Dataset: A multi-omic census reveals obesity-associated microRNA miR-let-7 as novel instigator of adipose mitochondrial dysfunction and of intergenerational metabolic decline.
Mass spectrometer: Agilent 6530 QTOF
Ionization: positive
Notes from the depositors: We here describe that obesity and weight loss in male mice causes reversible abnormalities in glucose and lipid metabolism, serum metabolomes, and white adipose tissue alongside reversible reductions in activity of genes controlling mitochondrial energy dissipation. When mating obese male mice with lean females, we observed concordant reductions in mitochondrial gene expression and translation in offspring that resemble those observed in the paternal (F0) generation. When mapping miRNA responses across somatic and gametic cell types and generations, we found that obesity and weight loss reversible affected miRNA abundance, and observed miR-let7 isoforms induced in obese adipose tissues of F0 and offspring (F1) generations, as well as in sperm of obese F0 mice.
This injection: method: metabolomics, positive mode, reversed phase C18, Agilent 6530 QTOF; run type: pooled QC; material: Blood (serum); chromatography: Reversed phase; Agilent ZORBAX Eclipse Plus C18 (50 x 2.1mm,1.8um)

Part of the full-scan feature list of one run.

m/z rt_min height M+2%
100.933 3.26 6.0e2 -
184.984 3.27 1.2e3 -
183.989 3.27 1.2e3 -
152.024 3.27 9.7e2 -
199.988 3.27 7.7e2 -
132.006 3.27 6.3e2 -
142.054 3.28 1.1e3 -
257.966 3.28 8.4e2 -
433.150 3.28 7.7e2 -
192.065 3.28 2.1e3 -
136.056 3.28 1.9e3 -
245.149 3.28 1.4e3 -
143.994 3.28 7.2e2 -
336.070 3.29 1.8e3 -
172.956 3.29 1.5e3 -
186.074 3.29 1.0e3 -
90.009 3.29 9.9e2 -
441.296 3.29 8.1e2 -
437.174 3.29 5.9e2 -
173.077 3.29 1.1e3 -
247.943 3.29 6.8e2 -
199.025 3.29 6.5e2 -
146.073 3.30 1.5e3 -
298.115 3.30 1.0e3 -
130.045 3.30 1.3e3 -
82.024 3.30 7.5e2 -
159.004 3.31 2.1e3 -
174.953 3.31 6.7e2 -
371.190 3.31 1.6e3 -
159.968 3.31 1.3e3 -
132.002 3.31 8.3e2 -
195.994 3.32 1.5e3 -
139.965 3.32 1.5e3 -
156.098 3.32 1.1e3 -
61.037 3.32 9.6e2 -
88.981 3.32 6.2e2 -
146.077 3.32 1.7e3 -
139.964 3.32 1.5e3 -
419.315 3.32 1.2e3 -
181.988 3.32 1.1e3 -
183.989 3.32 1.1e3 -
197.998 3.32 9.9e2 -
143.959 3.32 8.1e2 -
109.944 3.32 7.6e2 -
72.938 3.32 7.3e2 -
263.077 3.33 2.2e3 -
142.963 3.33 1.0e3 -
91.505 3.33 9.5e2 -
144.062 3.33 8.0e2 -
367.151 3.34 3.0e3 -
151.035 3.34 1.5e3 -
110.011 3.34 1.8e3 -
124.087 3.34 1.5e3 -
419.316 3.34 1.1e3 -
140.964 3.34 9.7e2 -
236.940 3.34 9.1e2 -
128.068 3.34 7.7e2 -
177.107 3.34 6.5e2 -
156.043 3.35 2.0e3 -
184.985 3.35 1.3e3 -
944.991 3.35 9.4e2 -
138.964 3.35 6.1e2 -
175.099 3.35 7.0e2 -
108.960 3.36 6.7e2 -
342.186 3.36 5.9e2 -
116.976 3.36 2.1e3 -
257.968 3.36 9.2e2 -
174.957 3.36 6.0e2 -
183.095 3.37 6.4e2 -
102.128 3.37 1.2e3 -
186.076 3.38 8.2e2 -
193.929 3.39 8.1e2 -
119.085 3.40 7.7e2 -
104.107 3.40 7.6e2 -
144.984 3.40 6.9e2 -
200.994 3.40 7.4e2 -
385.084 3.42 2.7e3 -
378.132 3.42 2.7e3 -
79.055 3.42 9.6e2 -
694.142 3.45 1.5e3 -
250.038 3.45 1.2e3 -
190.108 3.45 7.1e2 -
210.049 3.45 2.0e3 -
105.045 3.45 9.9e2 -
105.066 3.45 8.9e2 -
130.968 3.45 8.7e2 -
171.993 3.45 5.9e2 -
265.816 3.46 1.9e3 -
138.967 3.46 6.0e2 -
89.008 3.46 9.4e2 -
923.236 3.46 9.3e2 -
234.948 3.46 6.4e2 -
262.163 3.47 9.1e2 -
231.086 3.47 6.4e2 -
207.986 3.48 1.6e3 -
200.992 3.48 8.8e2 -
72.986 3.48 5.9e2 -
100.156 3.49 1.3e3 -
142.963 3.49 1.2e3 -
124.088 3.49 1.1e3 -
716.121 3.49 9.5e2 -
257.970 3.49 8.0e2 -
197.999 3.49 7.8e2 -
203.118 3.49 7.1e2 -
186.969 3.49 7.0e2 -
136.052 3.49 2.7e3 -
695.147 3.49 7.2e2 -
119.087 3.49 6.5e2 -
144.034 3.50 1.3e3 -
147.082 3.50 2.4e3 -
145.047 3.50 2.0e3 -
116.070 3.50 1.6e3 -
151.036 3.50 9.8e2 -
222.111 3.50 6.1e2 -
241.027 3.51 2.6e3 -
71.050 3.51 2.1e3 -
305.086 3.51 2.1e3 -
197.038 3.51 1.1e3 -
183.988 3.51 9.6e2 -
43.055 3.51 8.9e2 -
117.055 3.54 2.3e3 -
176.093 3.54 1.1e3 -
441.294 3.54 8.7e2 -
419.316 3.55 1.2e3 -
159.965 3.59 1.3e3 -
149.987 3.59 1.1e3 -
158.106 3.59 8.2e2 -
199.026 3.59 6.2e2 -
82.021 3.59 6.1e2 -
136.050 3.61 2.5e3 -
151.095 3.61 1.3e3 -
156.047 3.61 1.1e3 -
262.164 3.61 1.1e3 -
257.968 3.61 7.5e2 -
109.076 3.63 9.9e2 -
109.946 3.63 6.9e2 -
407.107 3.64 2.5e3 -
173.078 3.64 2.1e3 -
207.988 3.64 9.0e2 -
108.961 3.64 8.3e2 -
363.139 3.64 6.5e2 -
394.132 3.64 6.1e2 -
136.054 3.64 2.1e3 -
333.103 3.64 1.2e3 -
159.004 3.65 1.8e3 -
393.134 3.65 1.5e3 -
151.097 3.65 9.8e2 -
287.889 3.65 6.1e2 -
194.117 3.65 2.3e3 -
209.099 3.65 8.5e2 -
103.042 3.65 7.4e2 -
199.991 3.65 7.3e2 -
138.970 3.65 6.9e2 -
197.996 3.65 6.5e2 -
362.178 3.65 6.5e2 -
182.080 3.66 2.9e3 -
160.098 3.66 2.0e3 -
225.075 3.66 1.4e3 -
142.087 3.66 8.3e2 -
122.964 3.67 2.2e3 -
382.076 3.67 1.4e3 -
159.969 3.67 1.3e3 -
207.087 3.67 8.3e2 -
392.188 3.67 1.4e3 -
184.986 3.67 1.1e3 -
179.125 3.67 1.1e3 -
96.962 3.67 9.6e2 -
113.963 3.67 9.4e2 -
99.044 3.67 6.2e2 -
247.946 3.67 5.9e2 -
202.143 3.68 1.8e3 -
116.070 3.68 1.5e3 -
224.126 3.68 1.2e3 -
102.127 3.68 1.1e3 -
208.131 3.68 1.0e3 -
257.969 3.68 8.4e2 -
72.937 3.68 7.7e2 -
115.077 3.68 6.3e2 -
186.074 3.69 6.0e2 -
156.042 3.69 1.6e3 -
334.184 3.69 1.1e3 -
260.161 3.69 1.1e3 -
172.958 3.69 9.4e2 -
234.129 3.69 8.9e2 -
180.990 3.69 7.6e2 -
100.156 3.70 2.8e3 -
359.192 3.70 2.0e3 -
223.989 3.70 1.9e3 -
436.200 3.70 1.2e3 -
183.988 3.70 9.1e2 -
189.089 3.70 8.1e2 -
144.983 3.70 6.7e2 -
89.008 3.70 6.0e2 -
61.037 3.70 1.1e3 -
419.311 3.70 1.0e3 -
132.004 3.70 7.6e2 -
227.104 3.71 1.5e3 -
318.094 3.71 1.1e3 -
151.037 3.71 9.6e2 -
207.987 3.71 1.1e3 -
140.961 3.72 8.1e2 -
103.040 3.74 1.3e3 -
151.097 3.74 8.7e2 -
694.135 3.77 7.3e2 -
263.072 3.81 1.6e3 -
90.008 3.81 1.4e3 -
197.999 3.81 5.8e2 -
85.027 3.84 1.2e3 -
151.034 3.84 1.1e3 -
419.317 3.84 1.1e3 -
694.142 3.84 7.9e2 -
199.993 3.84 7.4e2 -
180.136 3.84 7.1e2 -
149.984 3.87 1.1e3 -
236.941 3.87 7.1e2 -
157.082 3.87 2.6e3 -
247.116 3.87 1.3e3 -
127.038 3.87 8.3e2 -
224.125 3.87 8.3e2 -
82.022 3.87 7.9e2 -
199.143 3.88 2.5e3 -
84.960 3.88 1.4e3 -
194.122 3.88 1.3e3 -
196.122 3.88 8.9e2 -
143.959 3.88 7.5e2 -
181.987 3.88 7.3e2 -
193.928 3.88 6.2e2 -
421.119 3.88 2.0e3 -
263.077 3.88 1.5e3 -
123.059 3.88 1.1e3 -
142.055 3.88 6.1e2 -
184.985 3.89 9.7e2 -
305.120 3.89 8.4e2 -
389.203 3.89 7.6e2 -
172.958 3.89 1.4e3 -
229.154 3.89 1.4e3 -
186.975 3.89 6.9e2 -
183.094 3.89 6.8e2 -
81.938 3.92 1.9e3 -
109.948 3.92 6.8e2 -
89.060 3.95 2.8e3 -
139.051 3.95 2.4e3 -
321.151 3.95 2.6e3 -
129.054 3.95 1.6e3 -
993.706 3.95 1.2e3 -
136.058 3.95 1.1e3 -
145.081 3.99 2.7e3 -
786.160 3.99 1.6e3 -
183.098 4.05 1.8e3 -
460.272 4.05 7.3e2 -
68.994 4.08 1.5e3 -
166.089 4.08 7.9e2 -
465.193 4.14 2.1e3 -
249.155 4.14 1.5e3 -
184.984 4.14 9.9e2 -
100.184 4.14 7.7e2 -
181.990 4.14 6.4e2 -
89.007 4.16 8.9e2 -
149.987 4.16 8.8e2 -
224.128 4.20 1.2e3 -
103.039 4.28 7.9e2 -
146.982 4.28 6.6e2 -
143.958 4.28 6.3e2 -
113.963 4.32 8.2e2 -
100.157 4.36 1.2e3 -
149.989 4.36 9.1e2 -
199.029 4.36 9.0e2 -
115.075 4.40 1.2e3 -
238.105 4.40 9.1e2 -
65.019 4.40 7.7e2 -
109.946 4.40 6.4e2 -
716.121 4.42 9.1e2 -
332.206 4.42 8.9e2 -
140.963 4.42 7.6e2 -
241.111 4.42 5.9e2 -
77.039 4.46 1.7e3 -
147.077 4.46 9.9e2 -
180.988 4.46 7.5e2 -
199.094 4.46 7.4e2 -
59.057 4.48 1.3e3 -
154.968 4.48 1.3e3 -
172.957 4.48 1.1e3 -
130.048 4.48 1.0e3 -
195.127 4.48 9.7e2 -
64.082 4.48 6.0e2 -
757.384 4.49 2.6e3 -
316.211 4.49 1.9e3 -
178.124 4.49 1.6e3 -
171.100 4.49 1.4e3 -
207.986 4.49 8.9e2 -
235.142 4.49 8.6e2 -
1037.023 4.49 8.1e2 -
514.230 4.49 1.8e3 -
145.041 4.49 1.3e3 -
584.771 4.49 1.1e3 -
509.220 4.49 9.2e2 -
104.106 4.49 7.6e2 -
391.191 4.49 6.1e2 -
102.127 4.50 1.5e3 -
169.119 4.50 1.0e3 -
931.641 4.50 9.9e2 -
103.955 4.50 8.5e2 -
424.215 4.50 8.2e2 -
197.998 4.50 7.3e2 -
474.255 4.50 2.4e3 -
346.187 4.50 2.3e3 -
924.013 4.50 2.1e3 -
282.102 4.50 1.8e3 -
263.076 4.50 1.8e3 -
883.126 4.50 1.1e3 -
908.424 4.50 7.5e2 -
194.136 4.51 1.7e3 -
232.096 4.51 1.6e3 -
931.796 4.51 1.1e3 -
798.837 4.51 8.1e2 -
131.930 4.51 7.9e2 -
798.970 4.51 7.2e2 -
441.293 4.51 6.6e2 -
449.200 4.51 2.4e3 -
931.960 4.51 1.4e3 -
931.810 4.51 1.4e3 -
296.169 4.51 1.3e3 -
555.239 4.51 1.1e3 -
90.508 4.52 2.7e3 -
372.221 4.52 1.8e3 -
932.472 4.52 7.5e2 -
926.631 4.52 6.2e2 -
990.726 4.53 1.4e3 -
990.478 4.53 1.2e3 -
91.505 4.53 1.2e3 -
940.597 4.53 9.6e2 -
794.552 4.53 9.4e2 -
174.953 4.53 5.8e2 -
454.744 4.53 2.1e3 -
304.080 4.53 1.9e3 -
982.491 4.53 1.7e3 -
793.380 4.53 1.4e3 -
988.482 4.53 1.1e3 -
937.839 4.53 9.9e2 -
130.047 4.53 9.3e2 -
937.632 4.53 9.0e2 -
153.089 4.53 6.5e2 -
504.299 4.54 2.6e3 -
983.478 4.54 2.4e3 -
782.194 4.54 1.0e3 -
149.986 4.54 8.7e2 -
786.591 4.54 8.1e2 -
786.782 4.54 7.9e2 -
986.729 4.54 7.5e2 -
647.163 4.54 1.7e3 -
419.313 4.54 1.2e3 -
916.009 4.54 1.2e3 -
781.704 4.54 1.2e3 -
763.512 4.54 9.8e2 -
132.003 4.54 7.4e2 -
763.671 4.54 7.3e2 -
175.033 4.55 1.9e3 -
60.046 4.55 1.5e3 -
145.044 4.55 1.2e3 -
152.023 4.55 6.0e2 -
346.187 4.57 3.0e3 -
830.929 4.57 2.0e3 -
110.016 4.57 1.0e3 -
223.988 4.57 1.0e3 -
89.008 4.57 6.7e2 -
165.091 4.58 3.0e3 -
183.100 4.58 1.8e3 -
119.088 4.58 6.7e2 -
172.097 4.58 2.5e3 -
813.397 4.58 7.7e2 -
388.245 4.58 6.1e2 -
733.902 4.60 1.1e3 -
156.042 4.60 7.9e2 -
1037.172 4.60 5.9e2 -
316.213 4.61 2.7e3 -
627.318 4.61 1.6e3 -
123.116 4.61 1.2e3 -
142.963 4.61 8.3e2 -
453.343 4.61 1.8e3 -
475.324 4.61 1.8e3 -
179.992 4.61 1.4e3 -
694.143 4.61 1.4e3 -
337.702 4.61 1.1e3 -
476.324 4.61 1.1e3 -
416.245 4.61 1.1e3 -
217.100 4.61 7.2e2 -
105.954 4.61 6.0e2 -
173.080 4.61 5.9e2 -
318.183 4.62 1.7e3 -
657.367 4.62 1.5e3 -
716.123 4.62 1.1e3 -
442.226 4.62 7.3e2 -
81.070 4.63 2.5e3 -
449.179 4.63 2.4e3 -
361.170 4.63 1.0e3 -
100.184 4.63 6.9e2 -
359.161 4.63 6.2e2 -
303.179 4.63 1.9e3 -
952.452 4.63 1.8e3 -
632.347 4.63 1.2e3 -
